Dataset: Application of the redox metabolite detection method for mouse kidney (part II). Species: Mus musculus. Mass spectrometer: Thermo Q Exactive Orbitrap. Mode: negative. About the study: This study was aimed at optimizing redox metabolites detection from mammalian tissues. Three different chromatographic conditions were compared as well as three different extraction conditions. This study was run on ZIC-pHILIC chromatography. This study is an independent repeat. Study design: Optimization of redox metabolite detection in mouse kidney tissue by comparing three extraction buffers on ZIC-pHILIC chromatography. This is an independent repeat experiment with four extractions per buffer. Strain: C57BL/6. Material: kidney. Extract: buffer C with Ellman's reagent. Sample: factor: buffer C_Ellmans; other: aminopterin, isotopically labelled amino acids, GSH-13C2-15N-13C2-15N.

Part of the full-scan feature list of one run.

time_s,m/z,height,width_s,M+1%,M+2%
265,220.179,5.6e5,7,-,-
265,135.945,4.0e5,18,-,-
265,427.940,3.5e5,4,-,-
265,168.082,3.3e5,6,-,-
265,88.004,3.0e5,16,-,-
265,372.957,2.4e5,7,-,-
267,227.202,6.0e5,53,-,-
267,259.018,8.4e5,17,-,-
267,73.029,5.9e5,34,-,-
267,256.237,4.3e5,9,-,-
267,80.965,3.0e5,69,-,-
267,123.015,2.3e5,10,-,-
268,166.054,5.2e5,45,-,-
268,175.025,3.4e5,7,-,-
268,198.976,3.1e5,9,-,-
268,115.040,3.0e5,12,-,-
268,128.997,3.0e5,7,-,-
270,395.941,1.9e5,9,-,-
270,333.043,7.2e5,21,-,-
270,428.933,5.5e5,4,-,-
270,283.264,5.2e5,50,-,-
270,325.184,3.7e5,10,-,-
270,306.967,2.7e5,6,-,-
270,233.155,2.3e5,9,-,-
270,531.943,2.2e5,12,-,-
270,395.172,1.7e5,3,-,-
270,379.978,1.4e5,3,-,-
271,436.046,4.5e5,15,-,-
271,170.010,4.2e5,10,-,-
271,794.939,3.4e5,18,-,-
271,339.201,3.1e5,3,-,-
271,258.091,2.5e5,15,-,-
271,287.923,1.9e5,4,-,-
273,165.019,7.0e5,73,-,-
273,171.139,5.7e5,202,-,-
273,144.996,3.7e5,16,-,-
273,87.045,3.3e5,9,-,-
273,483.897,2.4e5,3,-,-
273,394.755,2.0e5,3,-,-
273,586.993,1.5e5,3,-,-
